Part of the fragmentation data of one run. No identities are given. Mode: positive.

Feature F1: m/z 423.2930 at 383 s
peak(112.114, 7) / peak(133.099, 7) / peak(188.071, 7) / peak(199.111, 23) / peak(200.115, 7) / peak(209.131, 8) / peak(215.148, 7) / peak(227.148, 7) / peak(237.129, 12) / peak(250.159, 7) / peak(253.159, 7) / peak(265.154, 8) / peak(282.155, 7) / peak(298.190, 15) / peak(353.289, 12) / peak(378.308, 9) / peak(381.249, 11) / peak(382.406, 29) / peak(383.414, 9) / peak(391.295, 10) / peak(405.315, 100) / peak(406.308, 17)

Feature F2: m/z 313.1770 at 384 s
peak(134.068, 6) / peak(135.086, 6) / peak(159.114, 8) / peak(165.097, 6) / peak(169.107, 5) / peak(180.050, 6) / peak(183.114, 6) / peak(185.131, 9) / peak(211.125, 6) / peak(213.094, 6) / peak(238.172, 7) / peak(257.190, 6) / peak(261.216, 9) / peak(268.092, 10) / peak(271.292, 12) / peak(277.196, 9) / peak(295.133, 8) / peak(295.160, 11) / peak(295.209, 100) / peak(296.213, 15) / peak(297.189, 12) / peak(313.180, 65)

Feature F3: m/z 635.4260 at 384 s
peak(176.077, 1) / peak(226.119, 1) / peak(263.238, 1) / peak(294.145, 1) / peak(336.195, 1) / peak(353.247, 1) / peak(358.241, 1) / peak(518.190, 1) / peak(593.422, 1) / peak(593.460, 2) / peak(607.380, 1) / peak(610.452, 1) / peak(613.797, 1) / peak(616.418, 1) / peak(617.358, 1) / peak(617.434, 2) / peak(618.367, 1) / peak(620.450, 1) / peak(633.390, 2) / peak(633.416, 2) / peak(633.448, 2) / peak(635.426, 100)

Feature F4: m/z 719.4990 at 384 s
peak(131.043, 1) / peak(186.105, 1) / peak(192.100, 1) / peak(261.122, 1) / peak(308.098, 1) / peak(377.320, 1) / peak(406.345, 1) / peak(423.156, 1) / peak(460.363, 1) / peak(507.407, 1) / peak(577.526, 5) / peak(578.524, 1) / peak(612.389, 1) / peak(629.422, 1) / peak(675.479, 1) / peak(680.460, 1) / peak(688.500, 1) / peak(689.459, 1) / peak(703.602, 1) / peak(719.492, 100)

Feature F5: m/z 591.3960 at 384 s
peak(121.106, 8) / peak(171.083, 4) / peak(237.128, 7) / peak(264.260, 7) / peak(264.273, 6) / peak(265.116, 4) / peak(277.158, 3) / peak(281.191, 4) / peak(289.781, 3) / peak(294.160, 4) / peak(295.168, 7) / peak(326.174, 3) / peak(336.195, 10) / peak(529.419, 4) / peak(532.264, 3) / peak(551.314, 4) / peak(555.385, 9) / peak(557.400, 3) / peak(572.404, 8) / peak(575.404, 8) / peak(589.432, 5) / peak(591.399, 100)

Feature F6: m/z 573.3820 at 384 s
peak(109.104, 42) / peak(121.092, 41) / peak(211.148, 41) / peak(237.110, 62) / peak(247.114, 43) / peak(265.159, 43) / peak(276.270, 56) / peak(293.145, 35) / peak(295.165, 43) / peak(297.061, 86) / peak(297.180, 53) / peak(307.176, 66) / peak(313.174, 41) / peak(409.305, 70) / peak(476.283, 45) / peak(519.316, 39) / peak(535.358, 61) / peak(540.466, 34) / peak(555.402, 100) / peak(556.368, 42) / peak(557.389, 69) / peak(557.422, 46)

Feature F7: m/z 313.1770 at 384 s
peak(124.092, 11) / peak(137.127, 12) / peak(138.047, 12) / peak(157.107, 13) / peak(165.131, 12) / peak(171.117, 13) / peak(192.072, 12) / peak(192.098, 12) / peak(215.860, 28) / peak(215.878, 13) / peak(216.864, 27) / peak(219.068, 13) / peak(253.167, 12) / peak(255.168, 25) / peak(271.267, 12) / peak(285.185, 12) / peak(288.148, 29) / peak(295.162, 20) / peak(295.207, 85) / peak(296.211, 12) / peak(297.263, 16) / peak(313.179, 100)

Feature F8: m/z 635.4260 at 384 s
peak(135.124, 1) / peak(267.168, 1) / peak(314.215, 1) / peak(337.234, 2) / peak(354.125, 1) / peak(357.175, 1) / peak(394.225, 1) / peak(535.357, 1) / peak(539.400, 1) / peak(586.466, 1) / peak(588.371, 1) / peak(592.433, 1) / peak(593.400, 1) / peak(593.454, 3) / peak(594.376, 1) / peak(594.449, 6) / peak(595.455, 2) / peak(595.483, 1) / peak(619.436, 1) / peak(633.410, 2) / peak(633.453, 4) / peak(635.430, 100)

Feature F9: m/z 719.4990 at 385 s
peak(201.099, 2) / peak(253.103, 2) / peak(302.133, 2) / peak(367.304, 2) / peak(377.328, 4) / peak(378.324, 3) / peak(418.215, 2) / peak(439.179, 3) / peak(577.530, 6) / peak(578.519, 3) / peak(628.516, 2) / peak(659.439, 4) / peak(662.411, 2) / peak(675.464, 3) / peak(677.445, 2) / peak(686.474, 3) / peak(688.496, 3) / peak(689.502, 2) / peak(700.496, 2) / peak(701.446, 2) / peak(703.527, 3) / peak(719.494, 100)

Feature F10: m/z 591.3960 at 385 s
peak(131.089, 4) / peak(145.066, 34) / peak(146.065, 4) / peak(152.075, 5) / peak(186.130, 8) / peak(264.267, 18) / peak(277.157, 22) / peak(278.165, 5) / peak(279.169, 4) / peak(281.199, 6) / peak(295.167, 8) / peak(296.195, 8) / peak(314.207, 7) / peak(336.197, 100) / peak(337.201, 19) / peak(510.250, 4) / peak(551.372, 5) / peak(553.303, 5) / peak(574.430, 8) / peak(575.414, 4) / peak(576.449, 7) / peak(589.428, 19)

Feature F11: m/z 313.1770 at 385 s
peak(87.028, 16) / peak(95.088, 19) / peak(127.886, 38) / peak(137.040, 28) / peak(149.131, 16) / peak(160.119, 14) / peak(171.866, 23) / peak(191.131, 18) / peak(215.867, 64) / peak(219.113, 15) / peak(226.181, 13) / peak(235.112, 13) / peak(243.104, 14) / peak(248.152, 15) / peak(265.163, 14) / peak(268.215, 37) / peak(277.135, 14) / peak(277.206, 21) / peak(289.219, 23) / peak(295.208, 100) / peak(296.214, 18) / peak(313.178, 81)

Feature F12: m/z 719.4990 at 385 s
peak(122.106, 5) / peak(235.118, 7) / peak(237.162, 5) / peak(252.185, 7) / peak(277.178, 5) / peak(439.179, 9) / peak(575.488, 5) / peak(577.517, 13) / peak(578.522, 9) / peak(598.406, 5) / peak(659.442, 5) / peak(677.483, 6) / peak(679.384, 7) / peak(687.434, 5) / peak(688.466, 10) / peak(689.466, 4) / peak(701.450, 10) / peak(702.403, 6) / peak(702.465, 6) / peak(702.494, 8) / peak(717.471, 5) / peak(719.503, 100)

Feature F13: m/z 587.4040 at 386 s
peak(418.253, 11) / peak(474.314, 100) / peak(475.315, 37) / peak(530.375, 85) / peak(531.379, 38)

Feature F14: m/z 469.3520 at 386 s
peak(132.082, 4) / peak(160.076, 100) / peak(161.080, 13) / peak(452.353, 15) / peak(453.353, 4)

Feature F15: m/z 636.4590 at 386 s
peak(190.086, 1) / peak(190.095, 1) / peak(338.210, 1) / peak(356.227, 1) / peak(364.194, 1) / peak(594.452, 6) / peak(595.457, 3) / peak(596.461, 1) / peak(618.451, 3) / peak(619.448, 1) / peak(636.462, 100)

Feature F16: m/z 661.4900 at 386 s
peak(219.215, 1) / peak(227.174, 1) / peak(267.077, 1) / peak(495.264, 1) / peak(527.386, 2) / peak(551.328, 3) / peak(552.330, 1) / peak(555.381, 1) / peak(573.393, 2) / peak(607.386, 4) / peak(608.401, 1) / peak(609.348, 1) / peak(618.457, 1) / peak(621.399, 1) / peak(628.519, 1) / peak(644.422, 1) / peak(661.493, 100)

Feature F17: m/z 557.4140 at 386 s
peak(160.076, 100) / peak(161.080, 9) / peak(256.261, 12) / peak(264.268, 24) / peak(265.256, 5) / peak(282.278, 33) / peak(283.281, 8) / peak(300.289, 25) / peak(301.297, 5) / peak(318.295, 13) / peak(497.406, 8) / peak(498.403, 5) / peak(511.390, 6) / peak(515.421, 26) / peak(516.423, 14) / peak(520.505, 13) / peak(521.523, 5) / peak(538.519, 92) / peak(539.521, 45) / peak(540.399, 12) / peak(540.524, 6) / peak(541.400, 6)

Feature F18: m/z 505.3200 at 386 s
peak(463.316, 100) / peak(464.307, 9) / peak(464.329, 20) / peak(465.303, 9) / peak(465.332, 7) / peak(467.325, 3)

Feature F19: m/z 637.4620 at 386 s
peak(190.086, 3) / peak(191.087, 1) / peak(258.162, 1) / peak(300.287, 1) / peak(310.221, 1) / peak(320.200, 1) / peak(338.211, 3) / peak(339.210, 1) / peak(356.220, 3) / peak(364.192, 1) / peak(577.436, 1) / peak(592.446, 1) / peak(595.459, 4) / peak(596.446, 1) / peak(618.454, 6) / peak(619.451, 3) / peak(620.429, 2) / peak(621.429, 1) / peak(637.466, 100)

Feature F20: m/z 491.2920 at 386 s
peak(160.070, 11) / peak(160.082, 6) / peak(209.107, 37) / peak(210.116, 7) / peak(239.123, 6) / peak(283.233, 4) / peak(283.253, 30) / peak(283.266, 67) / peak(283.290, 4) / peak(287.175, 5) / peak(449.301, 100) / peak(450.308, 54) / peak(451.315, 21) / peak(451.513, 4) / peak(452.344, 4) / peak(458.327, 5) / peak(475.149, 6) / peak(475.294, 8) / peak(475.324, 8) / peak(478.358, 8) / peak(478.378, 9) / peak(491.294, 12)

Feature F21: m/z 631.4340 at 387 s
peak(167.077, 9) / peak(307.171, 7) / peak(308.134, 9) / peak(320.201, 7) / peak(337.264, 9) / peak(349.249, 6) / peak(352.199, 10) / peak(353.208, 7) / peak(353.270, 9) / peak(354.215, 7) / peak(377.326, 7) / peak(530.372, 21) / peak(531.395, 8) / peak(557.467, 7) / peak(566.443, 8) / peak(570.291, 7) / peak(586.435, 12) / peak(614.460, 7) / peak(614.490, 7) / peak(615.469, 7) / peak(616.442, 7) / peak(631.439, 100)

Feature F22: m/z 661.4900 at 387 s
peak(241.198, 1) / peak(267.129, 1) / peak(366.221, 1) / peak(445.371, 1) / peak(495.266, 1) / peak(551.332, 6) / peak(573.393, 1) / peak(600.446, 2) / peak(600.466, 1) / peak(607.371, 4) / peak(607.407, 4) / peak(608.387, 1) / peak(618.462, 1) / peak(621.166, 2) / peak(621.374, 11) / peak(622.397, 4) / peak(623.376, 2) / peak(623.442, 1) / peak(628.397, 1) / peak(631.403, 1) / peak(645.511, 1) / peak(661.491, 100)

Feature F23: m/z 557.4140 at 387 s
peak(145.065, 4) / peak(160.077, 12) / peak(176.069, 3) / peak(256.265, 6) / peak(264.266, 14) / peak(265.272, 5) / peak(277.163, 3) / peak(279.174, 3) / peak(282.279, 31) / peak(283.285, 11) / peak(300.289, 24) / peak(318.283, 4) / peak(318.304, 11) / peak(319.296, 4) / peak(520.511, 13) / peak(521.510, 6) / peak(525.403, 6) / peak(538.520, 100) / peak(539.522, 35) / peak(540.529, 8) / peak(557.420, 29)

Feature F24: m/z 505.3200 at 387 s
peak(147.069, 11) / peak(159.066, 19) / peak(189.044, 19) / peak(263.143, 13) / peak(283.043, 13) / peak(445.313, 12) / peak(463.210, 13) / peak(463.278, 60) / peak(463.322, 100) / peak(463.347, 25) / peak(464.274, 14) / peak(464.315, 47) / peak(464.338, 31) / peak(465.290, 21) / peak(465.318, 18) / peak(466.342, 18) / peak(467.323, 13) / peak(467.359, 22) / peak(467.381, 15) / peak(475.187, 12) / peak(477.328, 14) / peak(503.375, 19)

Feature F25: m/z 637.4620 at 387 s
peak(148.992, 2) / peak(159.084, 3) / peak(190.085, 3) / peak(249.131, 3) / peak(252.249, 3) / peak(279.235, 3) / peak(295.162, 2) / peak(295.173, 2) / peak(305.156, 2) / peak(322.160, 2) / peak(356.223, 5) / peak(364.190, 3) / peak(433.315, 3) / peak(514.895, 3) / peak(534.969, 3) / peak(577.453, 2) / peak(603.539, 2) / peak(619.445, 5) / peak(620.389, 4) / peak(620.451, 3) / peak(620.524, 3) / peak(637.456, 100)

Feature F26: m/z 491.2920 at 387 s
peak(135.082, 16) / peak(159.048, 29) / peak(160.076, 42) / peak(169.109, 21) / peak(172.076, 23) / peak(193.130, 21) / peak(209.110, 36) / peak(209.126, 24) / peak(254.095, 17) / peak(283.262, 84) / peak(283.273, 39) / peak(369.250, 20) / peak(424.203, 16) / peak(438.322, 23) / peak(449.305, 100) / peak(449.333, 21) / peak(450.312, 60) / peak(450.380, 26) / peak(452.321, 37) / peak(475.314, 41) / peak(478.353, 64) / peak(478.378, 92)

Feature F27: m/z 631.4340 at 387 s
peak(83.091, 18) / peak(141.069, 12) / peak(145.099, 14) / peak(151.108, 16) / peak(214.173, 15) / peak(216.139, 16) / peak(249.084, 18) / peak(261.219, 13) / peak(318.227, 12) / peak(320.256, 18) / peak(336.192, 14) / peak(343.152, 27) / peak(350.359, 11) / peak(354.206, 16) / peak(463.252, 20) / peak(530.378, 12) / peak(585.436, 15) / peak(587.436, 26) / peak(588.383, 38) / peak(591.390, 15) / peak(592.497, 12) / peak(631.443, 100)

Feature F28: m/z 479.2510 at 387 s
peak(67.057, 20) / peak(89.064, 17) / peak(133.086, 24) / peak(161.078, 17) / peak(176.069, 18) / peak(177.098, 14) / peak(189.100, 19) / peak(195.091, 100) / peak(202.087, 18) / peak(214.079, 14) / peak(218.117, 19) / peak(277.249, 15) / peak(283.173, 73) / peak(339.216, 16) / peak(433.313, 28) / peak(440.253, 13) / peak(441.371, 21) / peak(451.366, 16) / peak(452.369, 20) / peak(460.346, 18) / peak(461.409, 17) / peak(464.324, 13)

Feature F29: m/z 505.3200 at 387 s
peak(146.063, 22) / peak(159.068, 51) / peak(162.051, 31) / peak(163.061, 20) / peak(174.055, 100) / peak(175.061, 76) / peak(176.058, 23) / peak(188.117, 17) / peak(191.083, 26) / peak(192.085, 18) / peak(226.088, 18) / peak(343.003, 15) / peak(345.271, 15) / peak(400.988, 16) / peak(433.150, 17) / peak(463.322, 26) / peak(464.284, 16) / peak(465.293, 48) / peak(466.359, 30) / peak(467.310, 24) / peak(486.382, 42) / peak(490.354, 20)

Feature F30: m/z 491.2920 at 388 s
peak(135.088, 39) / peak(160.074, 50) / peak(186.126, 48) / peak(214.110, 25) / peak(245.230, 25) / peak(336.329, 56) / peak(377.201, 32) / peak(378.197, 100) / peak(379.292, 35) / peak(420.328, 26) / peak(434.255, 44) / peak(445.374, 35) / peak(447.346, 26) / peak(449.293, 26) / peak(450.300, 25) / peak(450.314, 54) / peak(465.336, 26) / peak(465.353, 30) / peak(473.353, 35) / peak(475.348, 48) / peak(478.360, 44) / peak(491.291, 65)

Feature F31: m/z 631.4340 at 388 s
peak(95.094, 34) / peak(105.070, 36) / peak(159.115, 39) / peak(203.144, 50) / peak(228.072, 54) / peak(251.223, 37) / peak(301.254, 50) / peak(336.242, 48) / peak(337.266, 39) / peak(371.339, 34) / peak(377.321, 39) / peak(399.229, 36) / peak(447.352, 35) / peak(570.392, 36) / peak(573.385, 41) / peak(574.386, 52) / peak(585.452, 100) / peak(586.440, 72) / peak(590.397, 95) / peak(614.420, 59) / peak(615.243, 48) / peak(616.512, 46)

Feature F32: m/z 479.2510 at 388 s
peak(133.083, 100) / peak(146.063, 19) / peak(161.076, 20) / peak(177.115, 51) / peak(195.094, 26) / peak(200.111, 19) / peak(205.118, 25) / peak(221.091, 18) / peak(239.142, 15) / peak(283.175, 58) / peak(315.274, 25) / peak(317.215, 18) / peak(380.154, 24) / peak(398.158, 27) / peak(399.306, 30) / peak(409.433, 33) / peak(441.379, 22) / peak(461.351, 23) / peak(462.348, 15) / peak(463.334, 41) / peak(464.337, 22) / peak(464.357, 19)

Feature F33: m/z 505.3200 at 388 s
peak(146.060, 15) / peak(147.063, 9) / peak(162.056, 25) / peak(163.057, 9) / peak(167.077, 7) / peak(174.057, 100) / peak(175.059, 69) / peak(176.059, 15) / peak(187.085, 6) / peak(191.081, 15) / peak(192.082, 16) / peak(192.095, 6) / peak(325.201, 6) / peak(325.329, 5) / peak(455.377, 5) / peak(458.442, 7) / peak(467.357, 5) / peak(485.369, 5) / peak(486.284, 6) / peak(486.381, 96) / peak(487.386, 10) / peak(505.316, 18)

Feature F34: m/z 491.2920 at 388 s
peak(143.088, 34) / peak(163.110, 26) / peak(198.103, 32) / peak(210.112, 42) / peak(212.171, 31) / peak(213.071, 77) / peak(265.062, 29) / peak(321.130, 28) / peak(378.197, 89) / peak(379.205, 43) / peak(399.301, 28) / peak(434.259, 55) / peak(435.239, 50) / peak(436.129, 29) / peak(448.314, 30) / peak(449.313, 66) / peak(453.323, 34) / peak(474.349, 35) / peak(475.343, 43) / peak(476.275, 58) / peak(478.367, 100) / peak(491.297, 62)

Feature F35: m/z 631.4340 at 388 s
peak(163.039, 38) / peak(185.141, 40) / peak(187.110, 36) / peak(187.146, 45) / peak(211.127, 41) / peak(237.138, 40) / peak(243.214, 39) / peak(279.230, 53) / peak(337.265, 63) / peak(352.119, 49) / peak(354.278, 43) / peak(383.382, 36) / peak(547.379, 59) / peak(573.380, 39) / peak(583.451, 49) / peak(586.434, 63) / peak(591.387, 41) / peak(593.427, 100) / peak(594.419, 60) / peak(599.430, 51) / peak(602.479, 46) / peak(629.440, 36)

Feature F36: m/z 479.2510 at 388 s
peak(89.061, 100) / peak(133.087, 99) / peak(177.111, 51) / peak(195.121, 32) / peak(201.083, 41) / peak(204.103, 37) / peak(219.114, 47) / peak(230.196, 31) / peak(242.150, 47) / peak(271.162, 26) / peak(283.171, 97) / peak(364.314, 30) / peak(384.080, 26) / peak(438.307, 36) / peak(439.281, 30) / peak(441.375, 41) / peak(441.442, 36) / peak(451.382, 26) / peak(463.329, 84) / peak(463.352, 46) / peak(464.350, 43) / peak(465.250, 39)

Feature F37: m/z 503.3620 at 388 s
peak(144.044, 4) / peak(146.061, 19) / peak(148.041, 4) / peak(162.055, 32) / peak(163.058, 4) / peak(173.071, 6) / peak(174.055, 100) / peak(175.056, 12) / peak(191.083, 25) / peak(192.089, 3) / peak(324.328, 4) / peak(485.372, 45) / peak(486.377, 16)

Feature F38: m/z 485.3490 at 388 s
peak(146.060, 21) / peak(162.054, 11) / peak(173.071, 5) / peak(174.055, 100) / peak(175.058, 9) / peak(191.083, 18) / peak(467.364, 3)

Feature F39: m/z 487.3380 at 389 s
peak(146.061, 13) / peak(147.060, 7) / peak(148.040, 3) / peak(157.099, 4) / peak(162.056, 13) / peak(174.056, 100) / peak(175.053, 23) / peak(175.066, 21) / peak(176.068, 7) / peak(191.078, 8) / peak(191.090, 5) / peak(192.082, 12) / peak(210.095, 4) / peak(377.189, 18) / peak(433.251, 37) / peak(434.242, 4) / peak(434.265, 6) / peak(469.377, 5)

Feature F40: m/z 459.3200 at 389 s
peak(134.059, 3) / peak(165.090, 5) / peak(177.098, 4) / peak(205.124, 7) / peak(243.140, 5) / peak(305.182, 6) / peak(345.163, 6) / peak(346.164, 9) / peak(401.222, 21) / peak(402.228, 100) / peak(403.231, 19) / peak(413.338, 7) / peak(414.342, 3) / peak(419.286, 3) / peak(457.357, 6) / peak(459.323, 3)

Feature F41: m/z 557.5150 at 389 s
peak(256.268, 7) / peak(264.271, 15) / peak(265.252, 5) / peak(279.179, 5) / peak(281.196, 5) / peak(282.277, 23) / peak(283.279, 6) / peak(300.290, 20) / peak(301.300, 3) / peak(318.300, 11) / peak(520.507, 11) / peak(521.511, 5) / peak(538.518, 100) / peak(539.524, 35) / peak(540.522, 9)

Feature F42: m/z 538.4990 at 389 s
peak(89.058, 55) / peak(133.084, 89) / peak(177.108, 39) / peak(178.116, 38) / peak(264.269, 75) / peak(267.260, 26) / peak(280.154, 17) / peak(282.275, 44) / peak(282.290, 62) / peak(283.175, 52) / peak(300.298, 44) / peak(327.200, 64) / peak(327.216, 16) / peak(475.264, 27) / peak(495.385, 22) / peak(496.332, 31) / peak(496.365, 17) / peak(509.399, 18) / peak(520.511, 100) / peak(521.497, 21) / peak(522.256, 17) / peak(524.350, 17)

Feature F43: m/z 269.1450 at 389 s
peak(149.132, 5) / peak(159.114, 3) / peak(165.072, 6) / peak(171.117, 8) / peak(177.164, 5) / peak(181.106, 9) / peak(183.064, 9) / peak(194.111, 4) / peak(196.119, 4) / peak(208.117, 3) / peak(213.162, 6) / peak(223.149, 100) / peak(224.125, 4) / peak(224.156, 18) / peak(228.238, 3) / peak(229.131, 4) / peak(230.138, 4) / peak(231.113, 4) / peak(241.158, 9) / peak(251.181, 5) / peak(252.184, 3) / peak(253.150, 4)

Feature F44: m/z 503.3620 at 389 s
peak(144.048, 4) / peak(146.060, 22) / peak(162.056, 33) / peak(173.071, 7) / peak(174.057, 100) / peak(175.057, 9) / peak(190.049, 5) / peak(191.082, 29) / peak(401.224, 6) / peak(458.288, 3) / peak(463.282, 3) / peak(464.309, 3) / peak(485.373, 55) / peak(486.376, 15)

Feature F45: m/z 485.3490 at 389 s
peak(146.057, 9) / peak(160.076, 4) / peak(162.057, 10) / peak(173.077, 4) / peak(174.055, 100) / peak(175.061, 11) / peak(191.073, 5) / peak(191.088, 10) / peak(433.248, 16) / peak(447.284, 3)

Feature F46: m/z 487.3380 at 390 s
peak(162.051, 7) / peak(174.055, 37) / peak(175.053, 7) / peak(175.063, 13) / peak(191.082, 15) / peak(192.093, 6) / peak(210.091, 14) / peak(377.193, 5) / peak(433.250, 100) / peak(434.258, 18)

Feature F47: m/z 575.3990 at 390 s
peak(77.036, 53) / peak(99.083, 38) / peak(117.062, 71) / peak(133.104, 44) / peak(135.115, 92) / peak(179.178, 42) / peak(185.100, 34) / peak(197.093, 38) / peak(201.175, 37) / peak(212.109, 36) / peak(217.199, 45) / peak(237.132, 39) / peak(259.246, 76) / peak(263.239, 65) / peak(281.192, 63) / peak(294.151, 38) / peak(340.119, 41) / peak(449.270, 34) / peak(539.365, 36) / peak(556.471, 46) / peak(557.391, 100) / peak(559.414, 43)

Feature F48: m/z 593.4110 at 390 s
peak(146.058, 27) / peak(148.065, 21) / peak(195.121, 27) / peak(212.124, 17) / peak(252.147, 22) / peak(264.267, 62) / peak(267.174, 22) / peak(294.181, 84) / peak(295.177, 38) / peak(296.181, 30) / peak(297.204, 30) / peak(312.198, 83) / peak(313.200, 32) / peak(339.297, 17) / peak(551.321, 31) / peak(551.415, 26) / peak(557.394, 28) / peak(574.430, 100) / peak(574.559, 18) / peak(575.429, 26) / peak(576.434, 31) / peak(577.365, 29)

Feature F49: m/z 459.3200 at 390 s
peak(65.998, 25) / peak(105.076, 30) / peak(120.082, 22) / peak(123.119, 25) / peak(135.114, 22) / peak(137.136, 29) / peak(160.080, 63) / peak(161.041, 35) / peak(165.105, 22) / peak(239.146, 29) / peak(254.066, 23) / peak(278.095, 23) / peak(346.164, 22) / peak(356.226, 20) / peak(395.337, 38) / peak(401.226, 36) / peak(402.232, 100) / peak(403.225, 53) / peak(412.335, 34) / peak(418.137, 28) / peak(434.328, 29) / peak(444.349, 33)

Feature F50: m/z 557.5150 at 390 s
peak(145.058, 8) / peak(145.069, 8) / peak(197.099, 6) / peak(256.259, 4) / peak(256.272, 5) / peak(264.266, 22) / peak(265.268, 5) / peak(277.159, 11) / peak(279.173, 21) / peak(281.193, 6) / peak(282.279, 14) / peak(283.277, 10) / peak(300.288, 21) / peak(301.295, 8) / peak(318.297, 8) / peak(421.274, 5) / peak(520.511, 6) / peak(521.515, 11) / peak(538.517, 100) / peak(539.520, 42) / peak(540.506, 6) / peak(557.521, 7)

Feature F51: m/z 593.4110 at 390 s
peak(105.071, 37) / peak(107.089, 33) / peak(160.073, 79) / peak(172.079, 35) / peak(249.123, 36) / peak(252.181, 50) / peak(252.269, 55) / peak(255.105, 34) / peak(264.265, 91) / peak(264.281, 60) / peak(265.259, 87) / peak(282.280, 34) / peak(294.205, 38) / peak(295.190, 49) / peak(297.192, 52) / peak(312.200, 100) / peak(313.201, 46) / peak(314.199, 48) / peak(357.074, 34) / peak(575.363, 43) / peak(576.493, 35) / peak(578.454, 52)

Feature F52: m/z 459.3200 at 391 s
peak(161.050, 26) / peak(161.059, 43) / peak(161.080, 34) / peak(175.144, 60) / peak(177.072, 100) / peak(177.137, 26) / peak(180.126, 37) / peak(198.073, 64) / peak(221.094, 33) / peak(225.155, 30) / peak(286.049, 35) / peak(287.152, 44) / peak(309.212, 51) / peak(386.963, 30) / peak(393.308, 28) / peak(395.335, 31) / peak(404.312, 30) / peak(420.305, 47) / peak(420.354, 63) / peak(424.802, 37) / peak(429.314, 27) / peak(443.313, 46)

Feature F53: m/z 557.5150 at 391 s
peak(79.049, 10) / peak(133.104, 9) / peak(145.065, 79) / peak(146.070, 11) / peak(171.078, 16) / peak(183.078, 20) / peak(264.268, 15) / peak(265.270, 12) / peak(276.265, 9) / peak(277.159, 87) / peak(278.165, 9) / peak(279.174, 73) / peak(280.174, 16) / peak(282.277, 52) / peak(283.281, 9) / peak(300.292, 22) / peak(318.303, 9) / peak(373.251, 10) / peak(538.516, 100) / peak(539.383, 10) / peak(539.523, 76) / peak(557.517, 16)

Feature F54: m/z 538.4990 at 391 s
peak(89.061, 44) / peak(92.056, 24) / peak(133.084, 87) / peak(177.114, 23) / peak(201.088, 20) / peak(204.062, 21) / peak(206.258, 26) / peak(227.067, 22) / peak(260.185, 20) / peak(263.263, 21) / peak(264.262, 25) / peak(265.255, 19) / peak(282.296, 19) / peak(283.268, 23) / peak(284.304, 30) / peak(327.191, 80) / peak(327.206, 100) / peak(328.311, 25) / peak(333.156, 36) / peak(367.800, 19) / peak(499.368, 30) / peak(521.516, 33)

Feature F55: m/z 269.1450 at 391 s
peak(123.094, 8) / peak(129.069, 12) / peak(143.084, 15) / peak(157.105, 15) / peak(179.088, 14) / peak(180.090, 11) / peak(181.099, 23) / peak(183.120, 9) / peak(185.130, 11) / peak(195.113, 8) / peak(197.134, 16) / peak(209.098, 13) / peak(211.087, 9) / peak(223.146, 100) / peak(223.159, 20) / peak(224.152, 30) / peak(225.109, 10) / peak(241.025, 13) / peak(241.158, 14) / peak(251.069, 10) / peak(251.175, 16) / peak(252.185, 9)

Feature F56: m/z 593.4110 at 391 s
peak(119.084, 21) / peak(225.096, 21) / peak(226.095, 23) / peak(240.108, 33) / peak(265.164, 30) / peak(267.004, 23) / peak(278.168, 26) / peak(279.168, 24) / peak(284.093, 24) / peak(294.115, 25) / peak(295.168, 27) / peak(297.187, 70) / peak(313.178, 30) / peak(551.307, 20) / peak(551.416, 31) / peak(557.373, 24) / peak(575.365, 22) / peak(575.419, 21) / peak(576.379, 27) / peak(576.410, 29) / peak(578.430, 30) / peak(593.405, 100)

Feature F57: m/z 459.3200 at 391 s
peak(105.068, 38) / peak(133.057, 86) / peak(160.079, 79) / peak(163.056, 45) / peak(179.083, 39) / peak(194.158, 50) / peak(197.118, 88) / peak(198.060, 38) / peak(263.231, 43) / peak(268.102, 47) / peak(314.260, 55) / peak(345.319, 42) / peak(366.326, 70) / peak(378.309, 46) / peak(383.328, 39) / peak(418.246, 55) / peak(419.313, 45) / peak(431.304, 100) / peak(440.299, 59) / peak(441.349, 45) / peak(443.315, 57) / peak(443.342, 81)

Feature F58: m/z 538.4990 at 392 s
peak(60.046, 16) / peak(89.060, 78) / peak(133.084, 86) / peak(145.105, 17) / peak(160.067, 19) / peak(177.116, 41) / peak(199.143, 19) / peak(203.062, 15) / peak(257.087, 22) / peak(276.161, 19) / peak(277.130, 19) / peak(282.284, 52) / peak(283.179, 29) / peak(300.295, 30) / peak(327.204, 100) / peak(414.251, 15) / peak(429.222, 15) / peak(434.197, 26) / peak(498.394, 15) / peak(499.344, 15) / peak(519.494, 16) / peak(520.367, 18)

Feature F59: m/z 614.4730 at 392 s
peak(81.069, 2) / peak(97.068, 2) / peak(133.083, 3) / peak(138.132, 2) / peak(159.075, 2) / peak(177.116, 2) / peak(199.170, 2) / peak(205.164, 2) / peak(278.222, 3) / peak(281.158, 2) / peak(289.255, 2) / peak(313.191, 2) / peak(322.218, 2) / peak(340.244, 2) / peak(415.264, 3) / peak(416.252, 2) / peak(555.372, 2) / peak(582.439, 2) / peak(596.375, 4) / peak(596.456, 4) / peak(597.463, 4) / peak(614.475, 100)

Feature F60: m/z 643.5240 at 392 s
peak(89.058, 2) / peak(227.168, 1) / peak(295.173, 2) / peak(339.286, 3) / peak(360.247, 1) / peak(385.306, 3) / peak(386.207, 2) / peak(391.162, 1) / peak(445.335, 2) / peak(446.312, 1) / peak(499.380, 1) / peak(601.442, 2) / peak(626.365, 1) / peak(626.446, 1) / peak(626.469, 1) / peak(626.873, 1) / peak(627.384, 1) / peak(627.459, 2) / peak(628.383, 2) / peak(628.497, 1) / peak(641.503, 2) / peak(643.527, 100)

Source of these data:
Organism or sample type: Lecanicillium psalliotae
Acquired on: Xevo TQ MS
Strain: H35
Medium: coffee
Data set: L psaliote H35 pure compared on three substrates
Repository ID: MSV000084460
